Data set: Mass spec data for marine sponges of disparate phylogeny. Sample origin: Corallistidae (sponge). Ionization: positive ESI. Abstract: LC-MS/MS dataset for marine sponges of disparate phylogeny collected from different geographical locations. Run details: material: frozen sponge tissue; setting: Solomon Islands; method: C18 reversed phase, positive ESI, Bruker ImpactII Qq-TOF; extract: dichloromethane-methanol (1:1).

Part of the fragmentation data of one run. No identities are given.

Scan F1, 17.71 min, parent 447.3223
(447.322, 999)  (447.465, 66)

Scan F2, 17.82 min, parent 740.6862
(130.085, 55)  (144.101, 292)  (162.111, 579)  (184.072, 557)  (203.138, 85)  (486.413, 136)  (488.427, 136)  (502.409, 58)  (738.664, 742)  (740.683, 999)

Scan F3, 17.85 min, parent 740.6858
(144.101, 424)  (162.111, 841)  (163.115, 81)  (184.072, 726)  (203.138, 106)  (486.413, 179)  (488.429, 202)  (502.408, 82)  (738.664, 762)  (740.683, 999)

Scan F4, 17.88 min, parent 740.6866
(144.101, 363)  (162.111, 711)  (184.072, 647)  (203.137, 102)  (474.414, 92)  (486.414, 151)  (488.428, 209)  (502.409, 71)  (738.663, 721)  (740.683, 999)

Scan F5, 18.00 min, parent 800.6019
(86.095, 37)  (104.106, 911)  (105.110, 48)  (132.101, 270)  (133.104, 31)  (168.077, 38)  (178.107, 48)  (184.072, 359)  (800.600, 999)

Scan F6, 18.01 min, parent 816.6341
(86.096, 29)  (104.107, 470)  (132.101, 129)  (178.106, 30)  (184.072, 999)  (185.075, 49)  (814.625, 39)  (816.633, 450)

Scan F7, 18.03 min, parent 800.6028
(86.097, 39)  (104.106, 887)  (132.101, 267)  (168.078, 40)  (178.106, 61)  (184.072, 565)  (800.601, 999)

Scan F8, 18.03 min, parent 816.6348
(86.096, 39)  (104.106, 483)  (105.109, 27)  (124.999, 25)  (132.101, 169)  (178.106, 25)  (184.072, 999)  (185.075, 51)  (814.625, 42)  (816.632, 455)

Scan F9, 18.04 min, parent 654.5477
(112.111, 63)  (326.283, 67)  (370.272, 153)  (371.276, 37)  (654.543, 999)

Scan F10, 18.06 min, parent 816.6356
(86.096, 32)  (104.106, 310)  (132.101, 98)  (184.072, 999)  (185.075, 46)  (814.619, 95)  (816.633, 280)

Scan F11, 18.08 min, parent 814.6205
(104.106, 279)  (132.101, 102)  (184.072, 999)  (185.075, 61)  (814.617, 780)

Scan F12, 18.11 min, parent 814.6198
(104.107, 203)  (132.100, 55)  (184.072, 999)  (185.076, 60)  (814.617, 690)

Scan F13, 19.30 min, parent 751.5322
(124.998, 51)  (184.072, 999)  (185.075, 84)  (495.293, 46)  (497.308, 142)  (748.581, 176)  (749.586, 108)  (751.530, 490)

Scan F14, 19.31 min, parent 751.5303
(184.072, 999)  (185.075, 76)  (495.290, 87)  (497.307, 149)  (748.585, 127)  (749.586, 81)  (751.531, 614)

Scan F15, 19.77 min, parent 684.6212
(130.086, 53)  (144.101, 204)  (162.111, 420)  (201.122, 56)  (203.138, 71)  (432.368, 114)  (446.385, 92)  (460.397, 123)  (682.594, 53)  (684.619, 999)

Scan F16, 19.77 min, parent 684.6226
(130.085, 66)  (144.101, 282)  (162.111, 505)  (201.122, 68)  (203.138, 99)  (432.367, 93)  (446.382, 137)  (460.398, 162)  (682.596, 57)  (684.620, 999)

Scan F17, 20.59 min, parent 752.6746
(144.101, 55)  (162.111, 61)  (184.072, 276)  (185.076, 42)  (488.429, 760)  (489.433, 217)  (490.437, 32)  (749.590, 54)  (750.622, 32)  (752.674, 999)

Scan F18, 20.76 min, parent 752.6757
(144.100, 38)  (162.111, 34)  (184.072, 230)  (488.430, 660)  (489.433, 196)  (490.435, 31)  (749.594, 44)  (750.619, 45)  (752.673, 999)

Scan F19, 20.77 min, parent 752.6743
(144.101, 55)  (162.111, 52)  (184.072, 275)  (185.076, 40)  (236.149, 37)  (488.430, 789)  (489.433, 214)  (490.436, 38)  (750.622, 54)  (752.674, 999)

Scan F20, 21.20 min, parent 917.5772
(551.264, 999)  (552.269, 648)  (553.273, 156)  (579.258, 46)  (607.252, 68)  (639.280, 205)  (640.284, 78)  (830.567, 69)  (917.575, 710)

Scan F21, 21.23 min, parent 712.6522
(144.101, 220)  (162.112, 375)  (460.399, 207)  (461.401, 62)  (472.398, 353)  (473.401, 104)  (474.414, 215)  (475.416, 68)  (710.627, 688)  (712.651, 999)

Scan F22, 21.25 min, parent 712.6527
(144.101, 211)  (162.112, 360)  (203.138, 62)  (460.398, 184)  (472.398, 260)  (473.402, 78)  (474.414, 177)  (475.418, 50)  (710.628, 544)  (712.651, 999)

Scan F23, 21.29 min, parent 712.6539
(144.101, 194)  (162.112, 367)  (201.122, 39)  (203.138, 67)  (460.398, 140)  (472.398, 135)  (473.402, 40)  (474.414, 116)  (710.628, 318)  (712.653, 999)

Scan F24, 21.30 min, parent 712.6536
(130.086, 49)  (144.101, 225)  (162.112, 439)  (203.138, 72)  (460.399, 151)  (461.402, 42)  (472.398, 129)  (474.413, 122)  (710.628, 266)  (712.652, 999)

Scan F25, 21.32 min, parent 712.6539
(130.086, 45)  (144.101, 222)  (162.112, 420)  (201.123, 47)  (203.138, 77)  (460.399, 131)  (472.399, 100)  (474.414, 98)  (710.628, 214)  (712.653, 999)

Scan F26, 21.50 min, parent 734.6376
(162.112, 175)  (184.072, 823)  (236.148, 501)  (474.378, 455)  (484.397, 147)  (486.378, 149)  (488.394, 192)  (502.409, 999)  (647.567, 176)  (734.635, 197)

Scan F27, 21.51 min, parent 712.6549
(130.086, 47)  (144.101, 207)  (162.112, 385)  (163.115, 31)  (201.122, 45)  (203.138, 74)  (426.368, 29)  (460.398, 28)  (710.629, 34)  (712.655, 999)

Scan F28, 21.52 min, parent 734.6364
(184.072, 950)  (236.149, 503)  (456.367, 132)  (474.378, 464)  (484.398, 137)  (486.378, 181)  (488.394, 207)  (502.409, 999)  (647.568, 215)  (734.635, 307)

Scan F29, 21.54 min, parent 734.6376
(162.112, 124)  (184.073, 999)  (236.149, 424)  (474.378, 386)  (484.399, 111)  (486.378, 160)  (488.394, 169)  (502.409, 809)  (647.568, 241)  (734.635, 323)

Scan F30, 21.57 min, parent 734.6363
(162.112, 85)  (184.072, 999)  (236.148, 301)  (474.378, 229)  (486.378, 117)  (488.393, 121)  (502.409, 505)  (647.568, 179)  (732.588, 91)  (734.636, 220)

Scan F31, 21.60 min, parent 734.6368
(184.073, 999)  (236.148, 193)  (474.378, 156)  (486.378, 77)  (488.394, 75)  (502.409, 320)  (647.568, 126)  (648.572, 60)  (732.590, 84)  (734.636, 157)

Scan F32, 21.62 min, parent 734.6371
(184.073, 999)  (236.148, 140)  (474.378, 112)  (486.380, 63)  (488.394, 70)  (502.409, 235)  (647.569, 181)  (648.572, 77)  (732.589, 93)  (734.636, 231)

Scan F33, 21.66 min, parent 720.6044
(162.112, 112)  (184.072, 999)  (313.273, 85)  (474.415, 88)  (486.416, 77)  (633.542, 290)  (634.547, 117)  (646.573, 108)  (718.538, 82)  (720.607, 445)

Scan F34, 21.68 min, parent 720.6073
(162.111, 134)  (184.072, 999)  (313.273, 108)  (472.401, 86)  (474.413, 102)  (633.542, 329)  (634.547, 156)  (646.573, 117)  (718.536, 89)  (720.607, 496)

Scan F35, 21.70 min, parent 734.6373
(140.104, 79)  (184.072, 999)  (236.148, 79)  (474.377, 67)  (488.393, 59)  (502.410, 135)  (647.568, 327)  (648.572, 146)  (732.589, 92)  (734.636, 424)

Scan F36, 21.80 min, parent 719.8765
(162.111, 49)  (184.072, 999)  (185.075, 59)  (313.273, 105)  (474.415, 35)  (486.416, 34)  (710.868, 33)  (711.370, 36)  (716.669, 31)  (719.873, 40)

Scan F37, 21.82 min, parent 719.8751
(162.054, 21)  (184.073, 999)  (185.076, 56)  (189.127, 22)  (313.273, 143)  (563.501, 23)  (716.667, 44)  (719.875, 85)

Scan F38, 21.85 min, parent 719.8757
(184.073, 999)  (185.076, 47)  (189.126, 23)  (313.273, 170)  (549.487, 24)  (710.869, 27)  (716.668, 33)  (719.875, 136)

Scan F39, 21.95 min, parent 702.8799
(162.054, 236)  (184.072, 999)  (674.860, 219)  (675.361, 175)  (676.857, 385)  (677.359, 292)  (683.865, 164)  (685.863, 171)  (699.632, 600)  (700.635, 157)

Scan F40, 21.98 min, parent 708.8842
(144.101, 40)  (162.054, 53)  (162.112, 91)  (184.073, 999)  (185.076, 64)  (674.861, 56)  (675.362, 56)  (683.867, 73)  (684.367, 57)  (706.537, 209)

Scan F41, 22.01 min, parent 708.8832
(137.059, 45)  (162.054, 62)  (162.112, 74)  (184.073, 999)  (185.076, 62)  (674.860, 89)  (675.361, 86)  (683.865, 99)  (684.367, 85)  (706.537, 242)

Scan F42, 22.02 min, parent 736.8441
(137.059, 64)  (184.072, 999)  (185.076, 63)  (313.273, 48)  (502.409, 52)  (734.567, 154)  (734.636, 99)  (736.844, 181)

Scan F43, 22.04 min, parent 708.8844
(137.059, 53)  (162.054, 69)  (162.112, 59)  (184.073, 999)  (185.076, 51)  (674.861, 109)  (675.363, 89)  (683.866, 104)  (684.367, 95)  (706.537, 239)

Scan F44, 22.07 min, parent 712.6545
(130.086, 89)  (137.059, 67)  (144.102, 234)  (162.055, 81)  (162.112, 512)  (203.138, 88)  (674.860, 119)  (675.362, 144)  (675.864, 65)  (712.655, 999)

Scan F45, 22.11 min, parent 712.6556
(137.059, 67)  (144.102, 82)  (162.054, 86)  (162.112, 205)  (189.127, 57)  (674.860, 105)  (675.363, 131)  (683.865, 77)  (684.367, 101)  (712.655, 999)

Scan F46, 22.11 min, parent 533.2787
(100.039, 207)  (142.049, 263)  (154.050, 226)  (289.168, 326)  (458.206, 286)  (475.230, 999)  (476.234, 446)  (477.233, 498)  (530.274, 654)  (531.276, 409)

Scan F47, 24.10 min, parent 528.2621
(100.039, 226)  (142.050, 501)  (154.050, 199)  (287.155, 565)  (289.170, 196)  (456.193, 247)  (473.220, 999)  (474.223, 288)  (475.230, 597)  (528.262, 515)

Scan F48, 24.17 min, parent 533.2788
(100.039, 211)  (142.050, 248)  (154.050, 257)  (289.168, 320)  (458.205, 279)  (475.231, 999)  (476.235, 459)  (477.234, 465)  (530.276, 541)  (531.276, 397)

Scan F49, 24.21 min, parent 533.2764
(142.050, 230)  (154.050, 222)  (289.167, 275)  (412.203, 204)  (458.204, 284)  (475.230, 999)  (476.235, 471)  (477.234, 459)  (530.276, 636)  (531.276, 401)

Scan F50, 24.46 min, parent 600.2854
(128.070, 999)  (129.073, 55)  (142.050, 48)  (287.156, 66)  (473.221, 149)  (474.224, 50)  (475.231, 66)  (600.283, 113)

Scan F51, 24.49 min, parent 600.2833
(128.070, 999)  (129.074, 59)  (142.050, 62)  (287.156, 77)  (473.220, 161)  (474.225, 43)  (475.232, 68)  (600.284, 109)

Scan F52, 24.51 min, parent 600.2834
(128.070, 999)  (129.074, 53)  (142.049, 48)  (287.155, 66)  (456.193, 30)  (473.221, 121)  (474.224, 47)  (475.228, 59)  (600.285, 118)

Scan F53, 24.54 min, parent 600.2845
(128.070, 999)  (129.074, 54)  (142.050, 69)  (287.156, 60)  (473.220, 153)  (474.225, 72)  (475.228, 66)  (600.284, 123)

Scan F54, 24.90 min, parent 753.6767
(86.097, 41)  (125.000, 42)  (184.073, 999)  (185.076, 159)  (186.078, 49)  (236.149, 36)  (488.431, 86)  (749.588, 75)  (750.593, 132)  (753.679, 80)

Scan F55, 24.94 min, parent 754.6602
(162.112, 46)  (184.073, 999)  (185.076, 88)  (236.149, 53)  (488.430, 139)  (489.435, 46)  (502.409, 58)  (502.444, 39)  (752.675, 205)  (754.660, 141)
